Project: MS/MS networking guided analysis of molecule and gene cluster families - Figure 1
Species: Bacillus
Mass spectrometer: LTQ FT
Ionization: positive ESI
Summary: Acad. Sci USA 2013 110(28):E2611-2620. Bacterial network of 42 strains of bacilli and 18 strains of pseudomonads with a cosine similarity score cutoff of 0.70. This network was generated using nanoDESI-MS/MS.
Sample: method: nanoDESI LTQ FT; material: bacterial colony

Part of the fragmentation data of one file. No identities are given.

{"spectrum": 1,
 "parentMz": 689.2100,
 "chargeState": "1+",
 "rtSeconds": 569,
 "peak_list": [[347.2995, 225], [365.2197, 227], [467.2075, 110], [509.2184, 442], [510.3203, 77], [516.5718, 96], [517.4016, 47], [527.2836, 1000], [528.2555, 217], [569.2939, 110], [570.2842, 42], [629.2642, 702], [630.3380, 165], [670.3339, 48], [671.2935, 235], [672.2679, 97]]}

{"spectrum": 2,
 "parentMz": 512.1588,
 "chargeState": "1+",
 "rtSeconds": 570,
 "peak_list": [[305.2628, 65], [332.1530, 42], [349.2609, 95], [365.3555, 178], [374.1680, 234], [383.3117, 43], [391.2016, 291], [392.2350, 1000], [421.0428, 53], [422.1721, 49], [429.4403, 40], [438.4735, 49], [450.5493, 65], [451.3190, 360], [452.1270, 434], [467.4050, 43], [468.3232, 52], [493.2216, 211], [494.2314, 281], [495.2514, 74], [502.0717, 184], [503.0423, 217]]}

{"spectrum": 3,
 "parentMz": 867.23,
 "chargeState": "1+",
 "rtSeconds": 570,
 "peak_list": [[524.1920, 177], [525.0510, 254], [543.1423, 312], [585.2178, 138], [687.2031, 229], [695.2655, 237], [696.1592, 239], [705.2445, 1000], [706.3119, 255], [709.1554, 143], [720.3040, 210], [721.3422, 193], [747.1439, 241], [748.2378, 151], [751.1707, 149], [777.3955, 163], [792.9034, 151], [805.8595, 146], [807.2415, 946], [808.3135, 438], [822.5133, 282], [823.5691, 290], [831.1630, 162], [836.8409, 207], [847.3896, 284], [848.3647, 435], [849.3525, 735], [850.5162, 517]]}

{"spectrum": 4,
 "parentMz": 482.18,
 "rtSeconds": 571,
 "peak_list": [[319.2629, 444], [320.3457, 124], [350.2050, 180], [353.1717, 111], [361.0042, 158], [362.1631, 178], [367.4482, 139], [380.4647, 126], [392.1367, 225], [393.1924, 121], [407.2350, 110], [415.1513, 176], [421.1631, 162], [423.1198, 124], [423.9639, 225], [424.8994, 139], [435.2850, 114], [437.1414, 209], [438.0479, 141], [445.0938, 122], [446.3015, 116], [451.3877, 110], [452.3232, 139], [463.3121, 1000], [464.1767, 818], [465.1529, 190], [471.6744, 377], [472.5573, 916]]}

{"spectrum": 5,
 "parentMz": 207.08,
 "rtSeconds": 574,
 "peak_list": [[118.1528, 71], [120.1143, 53], [123.0696, 154], [129.1532, 75], [131.0615, 58], [147.1029, 160], [158.1159, 42], [160.1417, 84], [161.1663, 177], [165.1662, 64], [166.1906, 100], [170.2013, 51], [177.8308, 93], [179.0837, 108], [184.1361, 41], [185.0576, 100], [188.0505, 513], [189.1271, 1000], [190.0881, 329], [191.1479, 87], [195.0071, 110], [201.1797, 243]]}

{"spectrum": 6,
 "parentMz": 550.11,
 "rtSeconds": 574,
 "peak_list": [[207.0267, 712], [208.1565, 1000], [378.0343, 76], [378.9487, 67], [429.1541, 79], [430.0790, 302], [435.2743, 49], [459.1796, 41], [460.2535, 49], [475.8339, 46], [489.0925, 62], [490.1040, 100], [505.2513, 41], [506.3095, 43], [531.3757, 186], [532.3386, 200], [533.2990, 64], [540.0856, 166], [541.0298, 49], [541.6395, 86]]}

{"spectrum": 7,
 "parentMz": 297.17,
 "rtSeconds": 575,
 "peak_list": [[136.1010, 188], [140.1593, 110], [156.1615, 191], [162.1176, 424], [164.1920, 173], [207.0360, 207], [208.1069, 391], [209.0789, 271], [226.1935, 215], [227.2442, 124], [230.0755, 123], [236.9250, 362], [250.2913, 168], [251.1815, 291], [252.3029, 255], [253.1754, 208], [260.0148, 163], [261.1996, 175], [267.0776, 159], [275.0781, 177], [278.1526, 599], [279.1681, 762], [280.1694, 421], [282.1454, 237], [284.3546, 330], [290.3238, 1000], [291.1519, 285], [291.7592, 128]]}

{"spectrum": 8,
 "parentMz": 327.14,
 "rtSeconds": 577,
 "peak_list": [[156.1853, 195], [164.0800, 90], [195.1507, 166], [201.1595, 93], [210.9656, 339], [226.2295, 123], [229.2110, 630], [235.9991, 225], [237.2410, 226], [238.1824, 158], [254.2560, 127], [265.1788, 88], [266.1921, 94], [280.1246, 255], [281.1753, 399], [282.2059, 411], [283.2383, 95], [290.2006, 174], [291.2490, 92], [296.2702, 109], [297.2924, 92], [308.1211, 1000], [309.0786, 516], [310.1011, 293], [318.2387, 281], [318.9180, 181], [320.1761, 298], [320.9526, 359]]}

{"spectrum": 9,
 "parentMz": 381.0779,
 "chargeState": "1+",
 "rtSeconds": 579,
 "peak_list": [[140.1790, 154], [192.1606, 136], [202.1217, 736], [203.2126, 402], [230.1426, 167], [250.1388, 483], [254.2383, 140], [292.2426, 262], [293.1183, 430], [294.1710, 620], [295.2070, 202], [316.8359, 128], [322.2329, 229], [323.2881, 155], [324.6502, 165], [326.7064, 148], [337.1195, 394], [338.1634, 146], [339.2372, 217], [347.3964, 172], [352.3080, 154], [363.7186, 252], [365.2762, 965], [366.1622, 678], [372.0741, 147], [374.3652, 1000], [375.7684, 240], [376.6816, 245]]}

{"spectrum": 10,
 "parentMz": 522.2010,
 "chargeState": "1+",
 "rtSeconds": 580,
 "peak_list": [[180.1415, 403], [181.1411, 419], [353.1765, 1000], [361.3676, 151], [377.1440, 217], [392.2173, 180], [395.2244, 132], [403.2242, 158], [404.1827, 141], [408.2118, 130], [433.2268, 139], [434.3347, 181], [439.2509, 130], [443.2925, 205], [450.5044, 170], [463.1651, 223], [479.1299, 172], [480.2000, 176], [481.2896, 156], [487.3549, 195], [492.3918, 134], [494.2453, 174], [501.6653, 172], [505.2884, 817], [506.2485, 684], [507.2026, 189], [514.1333, 800], [515.0059, 372]]}

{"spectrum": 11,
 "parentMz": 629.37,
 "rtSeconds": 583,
 "peak_list": [[407.2462, 42], [467.2416, 83], [481.7106, 45], [509.2524, 41], [542.2518, 66], [554.4690, 44], [559.4128, 41], [560.0880, 68], [566.1035, 56], [569.1193, 141], [570.1592, 44], [573.7599, 47], [579.0490, 233], [584.3641, 42], [585.3804, 106], [594.1162, 42], [601.8736, 42], [607.6920, 75], [608.6025, 44], [610.2773, 258], [611.3911, 168], [612.3445, 105], [613.1913, 77], [616.3481, 446], [618.5183, 126], [619.5643, 98], [621.5808, 43], [622.2695, 1000]]}

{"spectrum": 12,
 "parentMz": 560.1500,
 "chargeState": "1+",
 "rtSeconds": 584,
 "peak_list": [[260.2903, 300], [385.3254, 165], [388.7598, 151], [398.2469, 194], [399.2684, 151], [412.3890, 246], [413.4116, 272], [428.3323, 154], [429.2991, 165], [439.2106, 181], [443.3173, 149], [444.3676, 248], [470.2066, 194], [485.4053, 173], [486.5456, 151], [494.5957, 153], [499.2549, 310], [515.3212, 190], [516.3997, 319], [523.2871, 193], [525.3569, 145], [541.3077, 1000], [542.2944, 878], [543.2952, 458], [546.8695, 148], [550.2364, 675], [551.1469, 382], [552.2174, 207]]}
